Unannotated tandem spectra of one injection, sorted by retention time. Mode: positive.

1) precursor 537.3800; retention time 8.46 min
big peaks, over 30% at m/z 537.3773.
mid-size peaks, 10 to 30% at m/z 225.1100 496.2943.
small peaks, up to 10% at m/z 111.0439 206.1248 280.0926 282.2777 335.2562 419.3440 428.4421 464.3506 467.8361 522.1876.

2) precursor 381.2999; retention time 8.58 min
big peaks, over 30% at m/z 55.0548 67.0546 69.0701 81.0700 83.0857 95.0855 97.1012 109.1012 135.1171.
mid-size peaks, 10 to 30% at m/z 57.0703 71.0857 93.0698 107.0854 111.1165 121.1009 123.1166 129.0481 145.0427 149.1324 265.2530.
small peaks, up to 10% at m/z 57.0339 71.0493 79.0545 85.0651 85.1015 111.0804 177.1645 247.2412.

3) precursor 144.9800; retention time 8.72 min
big peaks, over 30% at m/z 121.9661.
mid-size peaks, 10 to 30% at m/z 62.9295 103.9555 144.9821.
small peaks, up to 10% at m/z 131.9616.

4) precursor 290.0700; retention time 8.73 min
big peaks, over 30% at m/z 267.0583 290.0742.
mid-size peaks, 10 to 30% at m/z 121.9660 125.9974 265.0420.
small peaks, up to 10% at m/z 59.0230 62.9296 79.9270 87.0808 144.9817 148.0167 150.9924 151.1222 163.0177 166.9695 222.0008 238.1190 258.7462 261.8069 269.7992 288.0581.

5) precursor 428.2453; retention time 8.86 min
big peaks, over 30% at m/z 121.9661 144.9821.
mid-size peaks, 10 to 30% at m/z 162.9690 205.0286 287.1789.
small peaks, up to 10% at m/z 62.9294 103.9557 162.9816 194.9586 219.0446 233.0599.

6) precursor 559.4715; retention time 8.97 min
big peaks, over 30% at m/z 55.0547 57.0703 67.0546 69.0703 81.0702 83.0856 93.0699 95.0854 107.0854 109.1011 121.1011 559.4684.
mid-size peaks, 10 to 30% at m/z 71.0858 79.0544 97.1013 105.0697 119.0855 123.1166 131.0852 133.1013 135.1165 145.1016 147.1162 161.1326 163.1484 173.1327.
small peaks, up to 10% at m/z 187.1490 541.4600.

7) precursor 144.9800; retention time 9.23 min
big peaks, over 30% at m/z 121.9661.
mid-size peaks, 10 to 30% at m/z 62.9294 103.9555 144.9821.
small peaks, up to 10% at m/z 131.9616.

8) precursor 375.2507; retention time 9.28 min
big peaks, over 30% at m/z 375.2519.
small peaks, up to 10% at m/z 110.9814 188.1948.

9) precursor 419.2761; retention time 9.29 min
big peaks, over 30% at m/z 419.2772.
small peaks, up to 10% at m/z 54.0783 57.0702 71.0861 85.1013 95.0854 109.0146 134.8730 149.0240 156.9378 268.8388 293.1350 331.4031 407.6808.

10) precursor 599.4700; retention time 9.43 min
big peaks, over 30% at m/z 59.0496 599.4626.
small peaks, up to 10% at m/z 60.9534 72.9889 200.2550 266.7769 585.5729.

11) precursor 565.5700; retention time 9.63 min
big peaks, over 30% at m/z 282.2787 310.3097.
mid-size peaks, 10 to 30% at m/z 281.2953 299.3048 309.3254 327.3374.
small peaks, up to 10% at m/z 59.0497 109.1013 135.1574 311.3127 421.9409 467.3648 565.5655.

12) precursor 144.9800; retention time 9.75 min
big peaks, over 30% at m/z 121.9661.
mid-size peaks, 10 to 30% at m/z 62.9295 103.9555 144.9821.
small peaks, up to 10% at m/z 131.9617.

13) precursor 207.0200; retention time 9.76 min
big peaks, over 30% at m/z 115.9640.
mid-size peaks, 10 to 30% at m/z 133.9746 156.9906.
small peaks, up to 10% at m/z 116.9723 165.9908 184.0014 207.0175.

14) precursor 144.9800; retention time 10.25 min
big peaks, over 30% at m/z 121.9661.
mid-size peaks, 10 to 30% at m/z 62.9294 103.9555 144.9821.

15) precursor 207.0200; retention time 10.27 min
big peaks, over 30% at m/z 115.9641.
mid-size peaks, 10 to 30% at m/z 133.9746 156.9907.
small peaks, up to 10% at m/z 116.9722 165.9908 184.0014 207.0176.

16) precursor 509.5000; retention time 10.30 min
big peaks, over 30% at m/z 254.2477 282.2781.
mid-size peaks, 10 to 30% at m/z 226.2162 253.2641 271.2734 281.2945 299.3049 310.3108.
small peaks, up to 10% at m/z 80.0863 115.9640 304.9974 309.3242 346.8716 362.2335 509.5032.

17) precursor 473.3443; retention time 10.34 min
big peaks, over 30% at m/z 117.9594 473.3465.
mid-size peaks, 10 to 30% at m/z 115.9641.
small peaks, up to 10% at m/z 109.0656 165.8326.

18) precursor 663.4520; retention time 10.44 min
big peaks, over 30% at m/z 383.1406 439.2015 495.2654 551.3286.
mid-size peaks, 10 to 30% at m/z 57.0704 59.0496 327.0767.
small peaks, up to 10% at m/z 71.9238 115.9644 163.8387.

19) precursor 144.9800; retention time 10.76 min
big peaks, over 30% at m/z 121.9661.
mid-size peaks, 10 to 30% at m/z 62.9295 103.9556 144.9821.
small peaks, up to 10% at m/z 131.9617.

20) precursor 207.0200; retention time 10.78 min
big peaks, over 30% at m/z 115.9641.
mid-size peaks, 10 to 30% at m/z 133.9746 156.9907 184.0014.
small peaks, up to 10% at m/z 116.9722 165.9909 207.0176.

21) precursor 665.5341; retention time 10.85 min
big peaks, over 30% at m/z 665.5325.
mid-size peaks, 10 to 30% at m/z 496.2690 552.3306.
small peaks, up to 10% at m/z 51.8971 77.9220 108.9644 110.8914 384.1436 440.2078 455.0807 497.2711 593.9788 611.5350.

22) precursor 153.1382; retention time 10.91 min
big peaks, over 30% at m/z 89.0020 98.0072 112.0179.
mid-size peaks, 10 to 30% at m/z 83.0479 88.0043 90.0007 100.0147 101.0113 109.0149 110.0126 111.0202 116.9720 117.9595 153.1386.
small peaks, up to 10% at m/z 79.9967 96.0098 97.0094 113.0166 115.9640 118.9674 121.0232 132.0308 133.0285 133.9748 135.9700 140.9754.

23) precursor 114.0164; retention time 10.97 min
big peaks, over 30% at m/z 69.0452 74.0965 83.0604 91.0574.

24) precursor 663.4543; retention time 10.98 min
big peaks, over 30% at m/z 383.1418 439.2028 495.2661 551.3262.
mid-size peaks, 10 to 30% at m/z 57.0703 327.0785 496.2683 607.3890.
small peaks, up to 10% at m/z 51.9051 59.0497 61.0012 92.9932 115.9637 120.0838 144.0202 146.1423 177.8387 288.8758 487.5333 576.9767.

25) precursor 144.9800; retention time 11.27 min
big peaks, over 30% at m/z 121.9661.
mid-size peaks, 10 to 30% at m/z 62.9295 103.9555 144.9821.
small peaks, up to 10% at m/z 131.9617.

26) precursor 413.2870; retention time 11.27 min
big peaks, over 30% at m/z 413.2821.
small peaks, up to 10% at m/z 90.9281 215.9221 268.1342 316.9354.

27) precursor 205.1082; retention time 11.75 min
big peaks, over 30% at m/z 113.9637.
mid-size peaks, 10 to 30% at m/z 131.9742 154.9902.
small peaks, up to 10% at m/z 72.9374 163.0977 164.0817 205.1088.

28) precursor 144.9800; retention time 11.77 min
big peaks, over 30% at m/z 121.9660.
mid-size peaks, 10 to 30% at m/z 62.9294 103.9555 144.9820.
small peaks, up to 10% at m/z 131.9616.

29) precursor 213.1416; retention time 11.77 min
big peaks, over 30% at m/z 191.0238.
mid-size peaks, 10 to 30% at m/z 162.9928 213.1418.
small peaks, up to 10% at m/z 109.0760 129.0479 145.0428 148.9772 186.0086 190.9875 195.1311 205.0395.

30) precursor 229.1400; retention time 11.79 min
big peaks, over 30% at m/z 164.9910 206.0182 207.0012 207.0189 207.0380.
mid-size peaks, 10 to 30% at m/z 121.9661 179.0065 206.0372 211.1258.
small peaks, up to 10% at m/z 62.9295 64.9276 90.9766 123.0916 123.9645 138.9922 144.9821 147.9833 148.0869 165.0082 170.9978 188.0068 188.9904 189.0080 189.0269 189.1134 205.0216 205.0398 217.0147.

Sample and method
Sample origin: Mus musculus
MS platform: Q Exactive
Preparation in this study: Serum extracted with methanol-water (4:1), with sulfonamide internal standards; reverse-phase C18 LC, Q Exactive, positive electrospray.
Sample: method: C18 reverse phase, positive mode, Q Exactive; health: healthy; extract: methanol-water (4:1); strain: C57BL/6N; treatment: control (no sleep deprivation); material: serum
Project: ONR Primary - plasma
Tags: sleep, GNPS, plasma, metabolomics
